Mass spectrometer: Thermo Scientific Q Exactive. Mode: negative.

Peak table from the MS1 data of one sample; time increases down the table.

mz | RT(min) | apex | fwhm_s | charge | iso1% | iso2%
304.063 | 7.07 | 8.4e5 | 20 | - | - | -
247.082 | 7.07 | 5.7e5 | 14 | 1 | 12 | -
272.035 | 7.07 | 5.2e5 | 6 | - | - | -
122.061 | 7.07 | 3.5e5 | 9 | - | - | -
260.044 | 7.07 | 3.3e5 | 6 | - | - | -
191.020 | 7.07 | 2.8e5 | 12 | - | - | -
240.099 | 7.07 | 2.6e5 | 6 | - | - | -
299.187 | 7.07 | 2.0e5 | 13 | - | - | -
231.124 | 7.07 | 1.8e5 | 9 | - | - | -
245.067 | 7.07 | 1.7e5 | 29 | - | - | -
122.976 | 7.07 | 1.7e5 | 9 | - | - | -
254.080 | 7.08 | 7.4e5 | 10 | - | - | -
234.048 | 7.08 | 5.7e5 | 13 | - | - | -
182.930 | 7.08 | 4.5e5 | 7 | - | - | -
132.954 | 7.08 | 3.7e5 | 30 | - | - | -
218.034 | 7.08 | 3.1e5 | 11 | - | - | -
175.025 | 7.08 | 2.8e5 | 12 | - | - | -
121.944 | 7.08 | 2.7e5 | 46 | - | - | -
161.046 | 7.08 | 2.6e5 | 19 | - | - | -
256.077 | 7.08 | 2.5e5 | 8 | - | - | -
287.964 | 7.08 | 2.3e5 | 5 | - | - | -
184.927 | 7.08 | 2.1e5 | 7 | - | - | -
273.098 | 7.08 | 1.9e5 | 19 | - | - | -
180.078 | 7.08 | 1.8e5 | 9 | - | - | -
285.098 | 7.08 | 1.8e5 | 10 | - | - | -
142.999 | 7.08 | 1.5e6 | 2 | - | - | -
98.967 | 7.08 | 1.4e6 | 29 | - | - | -
258.055 | 7.08 | 1.4e6 | 10 | 1 | 11 | -
221.035 | 7.08 | 1.3e6 | 14 | - | - | -
119.947 | 7.08 | 8.3e5 | 45 | - | - | -
85.029 | 7.08 | 6.7e5 | 11 | - | - | -
256.040 | 7.08 | 4.6e5 | 9 | - | - | -
214.072 | 7.08 | 4.3e5 | 9 | - | - | -
195.007 | 7.08 | 4.3e5 | 6 | - | - | -
217.072 | 7.08 | 4.1e5 | 17 | - | - | -
296.029 | 7.08 | 3.9e5 | 9 | - | - | -
236.046 | 7.08 | 1.9e5 | 13 | - | - | -
315.182 | 7.08 | 1.8e5 | 9 | - | - | -
257.140 | 7.08 | 1.8e5 | 11 | - | - | -
285.171 | 7.08 | 1.7e5 | 21 | - | - | -
208.986 | 7.09 | 1.6e6 | 16 | 1 | 8 | 33
97.029 | 7.09 | 1.1e6 | 6 | - | - | -
294.032 | 7.09 | 1.0e6 | 8 | - | - | -
136.892 | 7.09 | 1.0e6 | 27 | - | - | -
136.863 | 7.09 | 7.2e5 | 52 | - | - | -
226.013 | 7.09 | 7.1e5 | 17 | - | - | -
118.970 | 7.09 | 6.5e5 | 24 | - | - | -
173.004 | 7.09 | 6.1e5 | 16 | - | - | -
215.056 | 7.09 | 5.6e5 | 11 | - | - | -
223.025 | 7.09 | 2.4e5 | 7 | - | - | -
175.001 | 7.09 | 2.3e5 | 17 | - | - | -
99.009 | 7.09 | 6.0e5 | 29 | - | - | -
192.959 | 7.09 | 4.9e5 | 41 | - | - | -
229.072 | 7.09 | 4.0e5 | 20 | - | - | -
90.019 | 7.09 | 2.9e5 | 32 | - | - | -
225.017 | 7.09 | 2.5e5 | 7 | - | - | -
327.993 | 7.09 | 2.4e5 | 7 | - | - | -
175.061 | 7.09 | 2.1e5 | 10 | - | - | -
145.014 | 7.09 | 2.0e5 | 22 | - | - | -
222.026 | 7.09 | 1.9e5 | 6 | - | - | -
131.071 | 7.09 | 1.8e5 | 72 | - | - | -
169.834 | 7.10 | 8.7e5 | 15 | - | - | -
187.061 | 7.10 | 6.8e5 | 20 | - | - | -
243.082 | 7.10 | 4.0e5 | 28 | - | - | -
183.061 | 7.11 | 5.5e5 | 28 | - | - | -
171.832 | 7.11 | 4.4e5 | 16 | - | - | -
173.009 | 7.11 | 3.7e5 | 19 | - | - | -
189.861 | 7.11 | 2.4e5 | 9 | - | - | -
135.895 | 7.11 | 3.7e5 | 24 | - | - | -
237.041 | 7.11 | 1.8e5 | 10 | - | - | -
167.837 | 7.12 | 8.4e5 | 15 | - | - | -
209.949 | 7.12 | 7.6e5 | 11 | - | - | -
287.187 | 7.12 | 2.7e5 | 8 | - | - | -
227.202 | 7.12 | 2.0e5 | 178 | - | - | -
321.051 | 7.13 | 2.2e5 | 13 | - | - | -
105.038 | 7.13 | 2.0e5 | 59 | - | - | -
257.176 | 7.13 | 8.8e5 | 10 | - | - | -
309.043 | 7.13 | 4.8e5 | 7 | 1 | 12 | -
253.032 | 7.13 | 2.5e5 | 18 | - | - | -
228.009 | 7.13 | 2.4e5 | 15 | - | - | -
303.233 | 7.13 | 2.2e5 | 58 | - | - | -
179.038 | 7.14 | 6.7e5 | 9 | - | - | -
273.067 | 7.14 | 4.3e5 | 9 | - | - | -
118.041 | 7.14 | 3.8e5 | 33 | - | - | -
243.062 | 7.15 | 6.9e5 | 18 | - | - | -
136.052 | 7.15 | 3.2e5 | 30 | - | - | -
256.236 | 7.16 | 4.2e5 | 68 | - | - | -
132.900 | 7.16 | 1.8e5 | 17 | - | - | -
157.087 | 7.16 | 3.7e5 | 19 | - | - | -
171.103 | 7.16 | 3.3e5 | 109 | - | - | -
126.905 | 7.17 | 5.2e5 | 78 | - | - | -
151.040 | 7.17 | 2.3e5 | 25 | - | - | -
179.038 | 7.19 | 7.6e5 | 4 | - | - | -
304.150 | 7.19 | 2.8e5 | 12 | - | - | -
366.142 | 7.19 | 2.2e5 | 12 | - | - | -
279.233 | 7.20 | 2.5e5 | 60 | - | - | -
195.030 | 7.20 | 1.3e6 | 14 | 1 | 11 | -
141.070 | 7.20 | 3.0e5 | 10 | - | - | -
306.058 | 7.21 | 1.6e6 | 14 | 1 | 11 | -
246.056 | 7.21 | 5.5e5 | 29 | - | - | -
281.249 | 7.21 | 3.0e5 | 80 | - | - | -
154.062 | 7.21 | 2.0e5 | 29 | - | - | -
144.012 | 7.22 | 6.3e5 | 13 | - | - | -
92.035 | 7.22 | 4.3e5 | 30 | - | - | -
254.016 | 7.22 | 1.2e6 | 100 | - | - | -
100.023 | 7.22 | 7.2e5 | 14 | - | - | -
273.171 | 7.22 | 5.5e5 | 14 | 1 | 17 | -
140.965 | 7.22 | 2.9e5 | 10 | - | - | -
141.070 | 7.23 | 3.4e5 | 4 | - | - | -
261.067 | 7.23 | 1.7e5 | 21 | - | - | -
132.012 | 7.24 | 5.5e5 | 14 | - | - | -
303.083 | 7.24 | 1.8e5 | 15 | - | - | -
243.160 | 7.24 | 1.5e6 | 14 | - | - | -
330.089 | 7.24 | 1.8e5 | 16 | - | - | -
114.936 | 7.25 | 1.2e6 | 51 | - | - | -
140.963 | 7.25 | 3.3e5 | 3 | - | - | -
244.164 | 7.26 | 2.1e5 | 14 | - | - | -
179.038 | 7.27 | 8.7e5 | 2 | - | - | -
141.072 | 7.28 | 2.9e5 | 3 | - | - | -
632.302 | 7.28 | 2.7e5 | 11 | - | - | -
236.005 | 7.29 | 3.1e5 | 48 | - | - | -
134.047 | 7.29 | 9.0e5 | 22 | - | - | -
329.085 | 7.30 | 1.5e6 | 18 | - | - | -
127.001 | 7.30 | 4.7e5 | 42 | - | - | -
140.963 | 7.30 | 3.4e5 | 4 | - | - | -
326.111 | 7.30 | 1.6e6 | 18 | 1 | 13 | -
259.155 | 7.30 | 3.3e5 | 27 | - | - | -
266.090 | 7.30 | 1.8e5 | 18 | 1 | 27 | -
116.935 | 7.31 | 5.7e5 | 110 | - | - | -
179.038 | 7.32 | 7.8e5 | 2 | - | - | -
141.070 | 7.33 | 3.5e5 | 6 | - | - | -
106.041 | 7.33 | 3.1e5 | 1 | - | - | -
104.043 | 7.34 | 2.9e5 | 11 | - | - | -
174.017 | 7.34 | 1.8e5 | 20 | - | - | -
417.323 | 7.34 | 3.8e5 | 164 | - | - | -
140.964 | 7.36 | 3.5e5 | 7 | - | - | -
166.051 | 7.37 | 2.3e5 | 30 | - | - | -
389.291 | 7.39 | 8.1e5 | 165 | - | - | -
179.038 | 7.41 | 8.6e5 | 6 | - | - | -
140.963 | 7.47 | 3.5e5 | 2 | - | - | -
209.949 | 7.48 | 4.6e5 | 2 | - | - | -
229.145 | 7.48 | 2.8e5 | 24 | 1 | 15 | -
179.038 | 7.49 | 8.2e5 | 5 | - | - | -
197.808 | 7.51 | 3.1e5 | 2 | - | - | -
195.811 | 7.51 | 2.2e5 | 2 | - | - | -
322.077 | 7.51 | 3.0e5 | 10 | - | - | -
209.949 | 7.51 | 2.5e5 | 2 | - | - | -
255.083 | 7.51 | 2.4e5 | 9 | - | - | -
157.037 | 7.53 | 1.4e6 | 17 | - | - | -
179.038 | 7.53 | 7.9e5 | 2 | - | - | -
111.020 | 7.54 | 2.6e5 | 53 | - | - | -
282.103 | 7.55 | 3.9e5 | 11 | - | - | -
390.295 | 7.55 | 2.0e5 | 109 | - | - | -
179.038 | 7.56 | 7.9e5 | 2 | - | - | -
146.082 | 7.57 | 2.0e5 | 8 | - | - | -
256.077 | 7.57 | 7.9e5 | 11 | 1 | 12 | -
437.214 | 7.57 | 1.8e5 | 6 | 1 | 29 | -
199.038 | 7.61 | 2.1e5 | 11 | - | - | -
140.964 | 7.63 | 3.7e5 | 5 | - | - | -
299.006 | 7.63 | 1.8e5 | 31 | - | - | -
189.077 | 7.64 | 1.8e5 | 20 | - | - | -
223.020 | 7.64 | 4.6e5 | 43 | - | - | -
218.007 | 7.64 | 3.2e5 | 41 | - | - | -
181.014 | 7.65 | 2.5e5 | 24 | - | - | -
143.021 | 7.65 | 2.6e5 | 49 | - | - | -
151.026 | 7.66 | 4.5e5 | 11 | 1 | 7 | -
141.070 | 7.68 | 3.6e5 | 5 | - | - | -
160.062 | 7.69 | 5.7e5 | 11 | - | - | -
215.129 | 7.70 | 6.5e5 | 13 | 1 | 11 | -
130.051 | 7.73 | 4.4e5 | 12 | 1 | 8 | -
349.081 | 7.74 | 3.2e5 | 12 | - | - | -
201.026 | 7.75 | 5.3e5 | 44 | - | - | -
234.976 | 7.75 | 4.3e5 | 45 | - | - | -
116.035 | 7.75 | 9.6e5 | 10 | 1 | 5 | -
140.964 | 7.75 | 3.3e5 | 3 | - | - | -
141.072 | 7.75 | 2.8e5 | 8 | - | - | -
175.061 | 7.75 | 2.1e5 | 24 | - | - | -
236.971 | 7.75 | 1.8e5 | 44 | - | - | -
74.025 | 7.77 | 1.8e5 | 11 | - | - | -
174.992 | 7.81 | 7.6e5 | 34 | - | - | -
102.020 | 7.81 | 2.2e5 | 11 | - | - | -
75.009 | 7.81 | 1.4e6 | 70 | - | - | -
241.072 | 7.86 | 2.3e5 | 11 | - | - | -
231.124 | 7.86 | 4.5e5 | 11 | 1 | 13 | -
132.982 | 7.86 | 1.9e5 | 11 | - | - | -
257.067 | 7.87 | 4.1e5 | 9 | - | - | -
203.056 | 7.87 | 1.4e6 | 8 | - | - | -
201.113 | 7.87 | 1.2e6 | 16 | 1 | 12 | -
217.108 | 7.87 | 8.6e5 | 9 | 1 | 10 | -
213.041 | 7.87 | 4.8e5 | 8 | - | - | -
229.108 | 7.87 | 3.7e5 | 9 | - | - | -
259.119 | 7.87 | 3.3e5 | 9 | 1 | 15 | -
243.124 | 7.87 | 2.6e5 | 10 | - | - | -
245.067 | 7.87 | 2.3e5 | 7 | - | - | -
207.030 | 7.87 | 1.8e5 | 9 | - | - | -
157.014 | 7.88 | 3.5e5 | 9 | - | - | -
243.087 | 7.88 | 3.0e5 | 10 | 1 | 12 | -
197.009 | 7.88 | 2.6e5 | 8 | - | - | -
193.051 | 7.88 | 1.7e5 | 8 | - | - | -
146.046 | 7.88 | 4.7e5 | 9 | - | - | -
187.072 | 7.88 | 4.1e5 | 8 | - | - | -
155.035 | 7.88 | 3.3e5 | 7 | - | - | -
273.098 | 7.88 | 3.2e5 | 8 | - | - | -
221.046 | 7.88 | 3.2e5 | 8 | - | - | -
259.082 | 7.88 | 3.2e5 | 9 | 1 | 16 | -
197.082 | 7.88 | 2.4e5 | 9 | - | - | -
231.088 | 7.89 | 7.8e5 | 8 | 1 | 11 | -
99.045 | 7.89 | 7.2e5 | 9 | 1 | 7 | -
229.072 | 7.89 | 6.3e5 | 8 | 1 | 12 | -
215.056 | 7.89 | 5.8e5 | 8 | - | - | -
115.077 | 7.89 | 5.7e5 | 107 | - | - | -
127.077 | 7.89 | 5.5e5 | 9 | 1 | 13 | -
101.061 | 7.89 | 3.8e5 | 126 | - | - | -
106.041 | 7.89 | 3.6e5 | 4 | - | - | -
319.095 | 7.89 | 2.2e5 | 9 | - | - | -
125.024 | 7.89 | 2.1e5 | 9 | - | - | -
305.045 | 7.89 | 1.8e5 | 6 | - | - | -
185.046 | 7.89 | 1.7e5 | 11 | - | - | -
201.041 | 7.90 | 1.5e6 | 7 | 1 | 9 | -
360.072 | 7.90 | 7.3e5 | 8 | - | - | -
187.025 | 7.90 | 6.6e5 | 8 | 1 | 8 | -
217.072 | 7.90 | 5.5e5 | 8 | 1 | 12 | -
201.077 | 7.90 | 5.4e5 | 8 | - | - | -
215.093 | 7.90 | 5.3e5 | 9 | - | - | -
189.041 | 7.90 | 4.3e5 | 7 | - | - | -
171.066 | 7.90 | 4.1e5 | 8 | - | - | -
157.051 | 7.90 | 3.9e5 | 10 | - | - | -
111.009 | 7.90 | 3.8e5 | 9 | - | - | -
322.069 | 7.90 | 3.8e5 | 9 | - | - | -
227.056 | 7.90 | 3.5e5 | 9 | - | - | -
259.073 | 7.90 | 3.3e5 | 7 | - | - | -
213.077 | 7.90 | 3.2e5 | 9 | - | - | -
245.103 | 7.90 | 3.2e5 | 8 | 1 | 13 | -
153.019 | 7.90 | 3.2e5 | 8 | - | - | -
295.050 | 7.90 | 2.5e5 | 9 | - | - | -
199.061 | 7.90 | 2.5e5 | 9 | - | - | -
189.077 | 7.90 | 2.4e5 | 8 | - | - | -
243.051 | 7.90 | 2.2e5 | 8 | - | - | -
129.092 | 7.90 | 2.2e5 | 349 | - | - | -
257.103 | 7.90 | 2.1e5 | 9 | - | - | -
287.114 | 7.90 | 2.0e5 | 9 | - | - | -
231.099 | 7.90 | 1.9e5 | 7 | - | - | -
231.051 | 7.90 | 1.9e5 | 8 | - | - | -
303.109 | 7.90 | 1.9e5 | 9 | - | - | -
221.067 | 7.90 | 1.9e5 | 8 | - | - | -
171.030 | 7.90 | 1.7e5 | 8 | - | - | -
187.098 | 7.90 | 1.2e6 | 9 | 1 | 11 | -
173.082 | 7.90 | 9.9e5 | 11 | 1 | 9 | -
216.099 | 7.90 | 5.6e5 | 7 | - | - | -
187.061 | 7.90 | 3.7e5 | 8 | - | - | -
217.035 | 7.90 | 3.2e5 | 8 | - | - | -
175.025 | 7.90 | 2.7e5 | 8 | - | - | -
199.098 | 7.90 | 2.4e5 | 12 | - | - | -
271.083 | 7.90 | 2.1e5 | 8 | - | - | -
196.025 | 7.90 | 1.8e5 | 8 | - | - | -
299.092 | 7.90 | 1.8e5 | 5 | - | - | -
143.035 | 7.91 | 2.7e5 | 9 | - | - | -
159.030 | 7.91 | 3.8e5 | 9 | - | - | -
135.895 | 7.92 | 7.2e5 | 14 | - | - | -
132.900 | 7.92 | 3.4e5 | 14 | - | - | -
73.029 | 7.93 | 8.7e5 | 54 | 1 | 4 | -
116.929 | 7.93 | 7.5e5 | 12 | - | - | -
145.014 | 7.93 | 1.9e5 | 11 | - | - | -
137.892 | 7.94 | 2.3e5 | 13 | - | - | -
194.906 | 7.94 | 3.3e5 | 12 | - | - | -
235.954 | 7.95 | 3.1e5 | 32 | - | - | -
76.970 | 7.95 | 2.4e5 | 54 | - | - | -
106.041 | 7.99 | 3.8e5 | 1 | - | - | -
95.980 | 8.04 | 2.4e5 | 54 | - | - | -
172.958 | 8.06 | 3.5e5 | 58 | - | - | -
176.984 | 8.07 | 2.5e5 | 49 | - | - | -
94.925 | 8.07 | 2.5e5 | 31 | - | - | -
94.030 | 8.08 | 5.0e5 | 16 | 1 | 6 | -
182.010 | 8.08 | 1.1e6 | 16 | - | - | -
138.020 | 8.08 | 6.8e5 | 20 | - | - | -
219.176 | 8.11 | 1.9e5 | 54 | - | - | -
119.017 | 8.12 | 1.3e6 | 85 | - | - | -
179.038 | 8.12 | 1.1e6 | 117 | - | - | -
92.928 | 8.12 | 3.4e5 | 35 | - | - | -
87.045 | 8.13 | 4.5e5 | 37 | - | - | -
132.038 | 8.15 | 2.3e5 | 17 | - | - | -
171.139 | 8.16 | 2.3e5 | 355 | - | - | -
144.103 | 8.21 | 2.0e5 | 23 | - | - | -
141.070 | 8.24 | 2.3e5 | 4 | - | - | -
126.905 | 8.35 | 4.9e5 | 4 | - | - | -
106.041 | 8.35 | 3.1e5 | 3 | - | - | -
537.665 | 8.36 | 2.0e5 | 18 | - | - | -
141.072 | 8.39 | 2.2e5 | 7 | - | - | -
147.045 | 8.41 | 5.6e5 | 6 | - | - | -
157.123 | 8.46 | 4.9e5 | 380 | - | - | -
151.061 | 8.49 | 1.0e6 | 261 | - | - | -
112.986 | 8.49 | 9.2e5 | 388 | - | - | -
164.138 | 8.49 | 4.1e5 | 4 | - | - | -
141.071 | 8.49 | 2.6e5 | 13 | - | - | -
147.045 | 8.49 | 8.1e5 | 5 | - | - | -
140.964 | 8.50 | 2.6e5 | 9 | - | - | -
141.069 | 8.51 | 2.2e5 | 4 | - | - | -
140.963 | 8.53 | 2.7e5 | 3 | - | - | -
285.086 | 8.55 | 2.8e5 | 22 | - | - | -
116.051 | 8.55 | 2.3e5 | 22 | - | - | -
525.665 | 8.56 | 2.8e5 | 20 | 2 | 56 | -
158.061 | 8.56 | 2.3e5 | 25 | - | - | -
126.905 | 8.59 | 5.9e5 | 12 | - | - | -
164.153 | 8.59 | 2.3e5 | 5 | - | - | -
147.045 | 8.61 | 1.3e6 | 7 | - | - | -
164.139 | 8.61 | 6.6e5 | 6 | - | - | -
265.075 | 8.61 | 3.1e5 | 161 | 1 | 12 | -
141.071 | 8.61 | 2.8e5 | 8 | - | - | -
166.076 | 8.62 | 1.9e5 | 25 | - | - | -
163.992 | 8.63 | 2.3e5 | 7 | - | - | -
166.079 | 8.63 | 2.0e5 | 27 | - | - | -
143.108 | 8.64 | 3.5e5 | 355 | - | - | -
147.045 | 8.65 | 1.4e6 | 18 | 1 | 10 | -
126.905 | 8.66 | 5.7e5 | 4 | - | - | -
260.060 | 8.66 | 3.4e5 | 26 | - | - | -
141.069 | 8.67 | 2.9e5 | 4 | - | - | -
340.034 | 8.67 | 2.5e5 | 27 | - | - | -
165.069 | 8.68 | 2.4e5 | 27 | - | - | -
222.030 | 8.68 | 2.1e5 | 24 | - | - | -
199.170 | 8.68 | 2.1e5 | 179 | - | - | -
204.064 | 8.69 | 2.8e5 | 26 | - | - | -
524.657 | 8.69 | 1.7e5 | 15 | - | - | -
246.075 | 8.69 | 1.1e6 | 27 | - | - | -
130.144 | 8.69 | 2.3e5 | 4 | - | - | -
126.905 | 8.70 | 5.8e5 | 3 | - | - | -
164.139 | 8.70 | 6.5e5 | 3 | - | - | -
130.030 | 8.72 | 2.7e5 | 2 | - | - | -
163.990 | 8.72 | 2.2e5 | 17 | - | - | -
130.134 | 8.72 | 7.0e5 | 2 | - | - | -
130.039 | 8.72 | 5.9e5 | 3 | - | - | -
141.070 | 8.72 | 2.8e5 | 2 | - | - | -
140.962 | 8.72 | 2.6e5 | 4 | - | - | -
164.138 | 8.73 | 6.3e5 | 3 | - | - | -
126.905 | 8.73 | 5.8e5 | 3 | - | - | -
164.154 | 8.73 | 1.9e5 | 4 | - | - | -
131.035 | 8.73 | 5.2e5 | 2 | - | - | -
130.031 | 8.73 | 2.8e5 | 4 | - | - | -
130.041 | 8.74 | 7.5e5 | 2 | - | - | -
164.005 | 8.75 | 6.0e5 | 4 | - | - | -
106.041 | 8.75 | 3.9e5 | 1 | - | - | -
140.964 | 8.75 | 2.9e5 | 4 | - | - | -
131.035 | 8.76 | 5.2e5 | 2 | - | - | -
130.145 | 8.76 | 3.4e5 | 2 | - | - | -
130.040 | 8.77 | 1.0e6 | 3 | - | - | -
130.133 | 8.77 | 6.0e5 | 3 | - | - | -
242.078 | 8.78 | 3.1e5 | 29 | - | - | -
130.030 | 8.78 | 3.7e5 | 3 | - | - | -
115.077 | 8.79 | 4.3e5 | 4 | - | - | -
131.035 | 8.79 | 5.0e5 | 5 | - | - | -
130.144 | 8.80 | 3.9e5 | 3 | - | - | -
126.905 | 8.82 | 5.7e5 | 4 | - | - | -
501.665 | 8.82 | 1.9e5 | 12 | - | - | -
164.138 | 8.82 | 4.8e5 | 4 | - | - | -
141.070 | 8.83 | 2.9e5 | 4 | - | - | -
130.031 | 8.84 | 4.3e5 | 3 | - | - | -
115.077 | 8.84 | 3.7e5 | 2 | - | - | -
130.039 | 8.85 | 1.1e6 | 4 | - | - | -
126.905 | 8.86 | 6.0e5 | 2 | - | - | -
130.135 | 8.86 | 1.3e6 | 4 | 1 | 6 | -
130.030 | 8.86 | 4.8e5 | 2 | - | - | -
115.077 | 8.87 | 4.1e5 | 2 | - | - | -
117.019 | 8.88 | 5.3e5 | 13 | - | - | -
130.143 | 8.88 | 4.7e5 | 6 | - | - | -
164.140 | 8.88 | 3.3e5 | 5 | - | - | -
164.005 | 8.88 | 3.8e5 | 8 | - | - | -
126.905 | 8.89 | 5.8e5 | 1 | - | - | -
130.031 | 8.89 | 5.6e5 | 7 | - | - | -
215.129 | 8.90 | 4.8e5 | 23 | 1 | 14 | -
141.071 | 8.91 | 2.8e5 | 5 | - | - | -
130.041 | 8.91 | 1.5e6 | 4 | - | - | -
130.135 | 8.92 | 1.6e6 | 5 | - | - | -
293.176 | 8.92 | 1.7e5 | 87 | - | - | -
115.077 | 8.92 | 4.2e5 | 7 | 1 | 8 | -
140.964 | 8.92 | 3.0e5 | 4 | - | - | -
130.134 | 8.95 | 1.6e6 | 4 | 1 | 7 | -
164.137 | 8.95 | 3.0e5 | 4 | - | - | -
130.145 | 8.96 | 6.3e5 | 6 | - | - | -
214.070 | 8.98 | 1.9e5 | 46 | - | - | -
126.905 | 8.99 | 6.1e5 | 3 | - | - | -
140.963 | 8.99 | 2.9e5 | 5 | - | - | -
130.030 | 8.99 | 7.3e5 | 11 | - | - | -
226.075 | 8.99 | 5.6e5 | 35 | - | - | -
130.029 | 9.00 | 3.1e5 | 6 | - | - | -
164.139 | 9.01 | 2.2e5 | 4 | - | - | -
173.045 | 9.01 | 2.6e5 | 53 | - | - | -
213.094 | 9.02 | 2.7e5 | 47 | - | - | -
126.905 | 9.03 | 6.0e5 | 11 | - | - | -
141.069 | 9.03 | 2.8e5 | 3 | - | - | -
140.963 | 9.04 | 3.1e5 | 2 | - | - | -
128.036 | 9.04 | 5.2e5 | 4 | - | - | -
225.796 | 9.04 | 1.8e5 | 69 | - | - | -
170.080 | 9.05 | 3.6e5 | 49 | - | - | -
141.070 | 9.06 | 3.1e5 | 4 | - | - | -
261.182 | 9.06 | 1.7e5 | 19 | - | - | -
115.077 | 9.07 | 4.1e5 | 8 | - | - | -
306.050 | 9.07 | 4.4e5 | 49 | - | - | -
283.164 | 9.07 | 2.6e5 | 22 | 1 | 17 | -
308.045 | 9.07 | 1.9e5 | 47 | - | - | -
201.113 | 9.08 | 5.4e5 | 19 | - | - | -
128.036 | 9.09 | 6.5e5 | 3 | - | - | -
